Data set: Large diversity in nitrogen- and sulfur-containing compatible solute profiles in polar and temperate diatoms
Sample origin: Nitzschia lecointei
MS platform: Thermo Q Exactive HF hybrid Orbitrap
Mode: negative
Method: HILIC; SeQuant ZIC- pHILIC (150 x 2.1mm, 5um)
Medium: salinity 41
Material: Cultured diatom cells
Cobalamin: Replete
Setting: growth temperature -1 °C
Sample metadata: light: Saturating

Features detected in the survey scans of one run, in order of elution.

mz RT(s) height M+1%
72.992 583 1.5e5 -
213.961 583 1.5e5 -
189.077 583 1.5e5 -
162.067 583 1.4e5 -
177.077 583 1.3e5 -
161.046 583 1.3e5 -
173.046 583 1.2e5 -
443.823 583 1.2e5 -
125.035 583 1.1e5 -
128.900 583 1.0e5 -
200.094 583 1.0e5 -
162.078 583 7.1e4 -
208.934 584 6.9e5 -
136.051 584 3.7e5 -
134.035 584 3.6e5 -
210.931 584 3.2e5 -
82.029 584 2.2e5 -
144.056 584 1.8e5 -
173.082 584 1.3e5 -
172.957 584 1.1e5 -
111.019 584 1.0e5 -
144.029 584 9.7e4 -
138.066 584 8.8e4 -
131.035 585 5.4e5 -
60.983 585 5.4e5 -
171.067 585 3.4e5 -
105.045 585 2.4e5 -
90.009 585 1.9e5 -
249.938 585 1.9e5 -
155.910 585 1.8e5 -
172.062 585 1.4e5 -
187.062 585 1.2e5 -
242.104 585 1.2e5 -
116.024 585 1.2e5 -
195.008 585 1.2e5 -
382.109 585 1.1e5 -
288.909 585 1.1e5 -
228.953 585 1.1e5 -
366.990 585 1.1e5 -
146.072 585 9.9e4 -
619.095 585 9.8e4 -
464.069 585 8.7e4 -
331.026 586 3.0e5 -
67.018 586 1.7e5 -
88.003 586 1.3e5 -
239.004 587 2.5e5 -
211.964 587 2.4e5 -
147.029 587 2.3e5 -
92.959 587 2.2e5 -
632.089 587 1.5e5 -
443.805 587 9.5e4 -
87.008 588 2.7e5 -
99.008 588 2.5e5 -
203.092 588 2.1e5 -
133.013 588 7.6e4 -
344.021 589 2.4e5 -
346.046 589 2.2e5 -
193.997 589 1.1e5 -
132.899 589 9.5e4 -
174.828 589 6.8e4 -
170.833 590 3.7e5 -
172.830 590 2.0e5 -
225.017 590 1.2e5 -
383.047 590 9.7e4 -
169.833 591 4.4e5 -
167.836 591 4.0e5 -
171.831 591 2.4e5 -
110.035 592 3.5e5 -
65.997 592 2.4e5 -
168.836 592 2.1e5 -
99.019 592 1.9e5 -
111.055 592 1.9e5 -
114.019 592 1.8e5 -
125.035 592 1.6e5 -
61.027 593 2.8e5 -
96.008 593 1.2e5 -
60.957 594 2.2e5 -
227.452 594 2.0e5 -
87.044 594 1.3e5 -
357.016 595 2.5e5 -
60.979 595 2.2e5 -
143.107 595 1.5e5 -
115.039 595 1.4e5 -
87.019 595 1.3e5 -
60.967 596 6.9e5 -
145.051 596 6.5e5 -
130.040 596 6.1e5 -
105.045 596 5.6e5 -
118.040 596 5.4e5 -
120.056 596 4.9e5 -
134.035 596 4.5e5 -
131.035 596 4.4e5 -
157.051 596 3.4e5 -
123.055 596 3.0e5 -
146.071 596 1.9e5 -
73.028 596 1.5e5 -
157.012 596 1.1e5 -
225.090 596 9.7e4 -
95.975 596 6.4e5 -
60.869 596 4.9e5 -
116.927 596 3.4e5 -
76.990 596 1.1e5 -
171.067 597 4.2e5 -
188.995 597 2.8e5 -
133.051 597 2.8e5 -
60.957 597 2.5e5 -
157.123 597 2.2e5 -
206.993 597 1.9e5 -
162.067 597 1.6e5 -
84.008 597 1.5e5 -
172.957 597 1.4e5 -
166.054 599 6.1e5 -
61.004 599 2.4e5 -
138.066 599 1.8e5 -
339.904 600 7.0e4 -
173.082 602 3.2e5 -
60.974 602 1.5e5 -
267.013 603 2.3e5 -
101.060 603 1.4e5 -
267.026 604 3.0e5 -
491.094 605 5.2e5 22
118.040 605 5.0e5 -
198.078 605 1.3e5 -
625.136 606 2.1e5 -
339.047 606 1.3e5 -
207.051 606 1.3e5 -
348.870 606 1.1e5 -
87.044 606 1.3e5 -
152.995 607 4.7e5 -
242.895 607 1.1e5 -
214.080 608 2.1e5 -
73.028 608 1.5e5 -
95.024 609 2.1e5 -
339.034 609 1.1e5 -
61.017 610 4.3e5 -
171.006 610 3.0e5 -
78.958 610 2.4e5 -
227.448 610 2.0e5 -
242.901 611 1.3e5 -
188.997 611 1.3e5 -
72.992 611 1.3e5 -
125.899 612 1.0e5 -
61.115 613 5.7e5 -
60.869 613 5.5e5 -
141.001 613 1.5e5 -
219.176 613 8.1e4 -
91.021 613 1.9e5 -
465.110 613 1.5e5 -
248.051 613 1.2e5 -
183.014 614 5.3e5 -
61.027 614 3.0e5 -
198.992 614 2.6e5 -
253.003 614 1.8e5 -
329.074 615 4.4e5 -
731.195 615 3.7e5 -
61.036 615 2.4e5 -
201.077 615 1.3e5 -
111.005 615 1.0e5 -
237.026 616 6.5e5 15
105.045 616 4.5e5 -
148.051 616 3.7e5 -
134.035 616 3.3e5 -
163.062 616 3.2e5 -
179.056 616 2.9e5 -
102.055 616 2.8e5 -
186.078 616 2.5e5 -
198.078 616 2.1e5 -
147.067 616 2.1e5 -
189.077 616 2.0e5 -
177.078 616 1.9e5 -
99.019 616 1.8e5 -
169.098 616 1.7e5 -
119.016 616 1.6e5 -
121.040 616 1.3e5 -
282.102 616 1.2e5 -
191.056 616 1.2e5 -
112.039 616 9.8e4 -
130.040 617 3.7e5 -
155.001 617 3.5e5 -
122.035 617 3.4e5 -
157.051 617 3.0e5 -
107.024 617 2.9e5 -
144.981 617 2.6e5 -
146.071 617 1.5e5 -
172.062 617 1.4e5 -
149.046 617 1.2e5 -
60.973 618 1.7e5 -
115.075 618 1.4e5 -
100.985 619 2.0e5 -
273.121 619 1.9e5 -
110.993 619 1.7e5 -
320.173 619 1.3e5 -
101.023 620 5.0e5 -
119.034 620 1.7e5 -
84.008 620 1.6e5 -
231.087 620 1.2e5 -
211.083 620 7.6e4 -
129.003 621 4.3e5 -
283.265 621 3.6e5 -
138.019 621 1.1e5 -
61.017 622 4.3e5 -
89.023 622 2.2e5 -
135.944 622 1.1e5 -
283.637 622 9.1e4 -
80.011 622 8.6e4 -
61.027 623 3.3e5 -
171.012 623 1.1e5 -
60.869 624 4.6e5 -
120.056 624 4.1e5 -
61.004 624 2.6e5 -
61.017 625 6.5e5 -
187.062 625 2.0e5 -
111.019 625 1.2e5 -
185.083 625 8.7e4 -
328.125 626 5.1e5 -
209.066 626 2.5e5 -
68.013 627 6.3e5 -
92.024 627 6.1e5 -
65.013 627 5.6e5 -
123.055 627 3.8e5 -
111.055 627 3.0e5 -
124.051 627 2.8e5 -
65.997 627 2.6e5 -
144.056 627 1.8e5 -
162.067 627 1.8e5 -
172.062 627 1.3e5 -
193.014 627 1.2e5 -
60.869 627 5.2e5 -
61.115 627 5.0e5 -
255.233 627 4.0e5 -
347.096 628 1.3e5 -
60.947 629 3.7e5 -
275.075 629 3.1e5 -
382.133 630 1.1e5 -
404.560 631 1.6e5 -
87.019 631 7.8e4 -
227.449 632 2.0e5 -
316.089 633 5.0e5 -
61.005 633 2.0e5 -
173.082 633 9.9e4 -
123.901 634 2.4e5 -
275.063 634 2.3e5 -
129.055 634 9.5e4 -
202.083 634 8.2e4 -
84.008 635 1.5e5 -
88.003 635 1.4e5 -
278.125 635 1.2e5 -
80.011 635 1.0e5 -
112.984 635 7.7e4 -
429.162 635 1.9e5 -
202.073 635 1.1e5 -
157.012 635 9.0e4 -
61.003 636 6.9e5 -
103.003 636 8.4e4 -
410.204 637 2.1e5 -
373.112 637 1.8e5 -
197.043 638 4.4e5 -
114.935 638 2.3e5 -
161.056 638 1.2e5 -
197.030 639 4.8e5 -
131.070 639 1.8e5 -
78.918 639 1.1e5 -
61.027 640 2.7e5 -
164.035 640 2.0e5 -
78.966 640 1.8e5 -
213.008 640 1.3e5 -
60.869 641 5.9e5 -
96.976 641 5.7e5 -
373.100 641 1.3e5 -
256.142 642 2.5e5 -
193.035 642 1.0e5 -
173.957 642 3.5e5 -
337.906 642 3.3e5 -
96.984 642 1.9e5 -
145.051 643 6.2e5 -
92.024 643 5.0e5 -
187.061 643 2.7e5 -
138.066 643 2.3e5 -
339.904 643 1.6e5 -
72.992 643 1.3e5 -
191.056 643 7.5e4 -
136.032 644 1.2e5 -
60.967 645 5.9e5 -
77.968 645 1.8e5 -
134.960 645 1.8e5 -
80.916 645 1.3e5 -
171.138 645 1.0e5 -
131.035 646 4.9e5 -
166.022 646 4.5e5 -
155.946 646 1.5e5 -
112.039 646 1.3e5 -
60.957 647 3.1e5 -
208.934 647 3.0e5 -
61.009 648 1.3e5 -
87.019 648 1.0e5 -
207.051 649 5.5e5 -
232.925 649 2.6e5 -
174.954 649 2.4e5 -
61.036 649 2.1e5 -
171.012 649 2.0e5 -
305.149 649 1.8e5 -
60.869 650 5.0e5 -
173.046 650 1.6e5 -
93.045 650 1.3e5 -
148.051 651 4.6e5 -
136.051 651 4.5e5 -
163.062 651 3.9e5 -
108.019 651 1.2e5 -
116.928 652 5.1e5 -
60.957 652 2.3e5 -
235.954 652 1.2e5 -
157.012 652 9.9e4 -
171.067 653 4.1e5 -
61.027 653 2.9e5 -
194.906 654 2.5e5 -
156.943 655 1.4e5 -
210.932 655 1.4e5 -
115.003 655 9.8e4 -
61.017 656 4.5e5 -
213.074 656 2.0e5 -
76.990 656 1.7e5 -
156.062 656 1.4e5 -
180.958 656 1.2e5 -
155.001 657 6.1e5 -
215.033 657 3.3e5 -
177.041 658 1.5e5 -
148.961 658 1.3e5 -
140.965 660 1.7e5 -
256.237 660 1.2e5 -
78.918 660 1.1e5 -
108.039 660 8.7e4 -
132.983 661 1.5e5 -
146.024 661 1.1e5 -
103.998 661 1.0e5 -
242.052 661 8.5e4 -
302.147 661 8.1e4 -
65.013 661 4.6e5 -
136.051 661 3.9e5 -
61.003 661 3.6e5 -
122.035 661 2.9e5 -
65.997 661 2.7e5 -
124.051 661 2.1e5 -
91.021 661 1.5e5 -
72.992 661 1.4e5 -
112.039 661 1.2e5 -
115.003 661 9.7e4 -
163.024 661 9.4e4 -
61.010 662 1.8e5 -
121.040 662 1.4e5 -
60.869 663 6.1e5 -
91.058 663 3.7e5 -
130.050 663 2.1e5 -
217.030 663 1.2e5 -
153.027 665 1.5e5 -
164.035 665 1.3e5 -
181.014 666 1.3e5 -
272.173 667 4.4e5 -
60.973 667 1.7e5 -
305.012 667 1.1e5 -
171.026 667 8.3e4 -
113.035 668 4.8e5 -
227.445 669 1.8e5 -
60.869 670 6.8e5 -
82.040 670 5.5e5 -
92.024 670 5.1e5 -
82.029 670 3.9e5 -
84.008 670 1.5e5 -
88.003 670 1.1e5 -
72.008 671 1.3e5 -
146.035 671 1.3e5 -
172.062 671 1.1e5 -
299.098 672 3.2e5 -
132.049 672 1.7e5 -
325.126 672 1.3e5 -
95.979 673 3.8e5 -
168.015 673 3.2e5 -
121.040 673 1.5e5 -
108.056 673 1.2e5 -
283.638 673 1.0e5 -
167.043 674 6.9e5 -
122.035 674 3.1e5 -
60.947 674 2.9e5 -
114.019 674 2.8e5 -
137.035 674 2.3e5 -
230.040 674 2.1e5 -
125.035 674 2.0e5 -
162.067 674 1.9e5 -
177.078 674 1.8e5 -
146.072 674 1.8e5 -
61.036 674 2.2e5 -
206.163 674 1.2e5 -
313.102 675 2.5e5 -
459.170 675 2.2e5 -
146.058 675 1.6e5 -
111.019 675 1.5e5 -
96.056 675 1.1e5 -
100.039 675 1.0e5 -
116.933 675 9.7e4 -
190.073 675 8.9e4 -
319.028 676 3.8e5 -
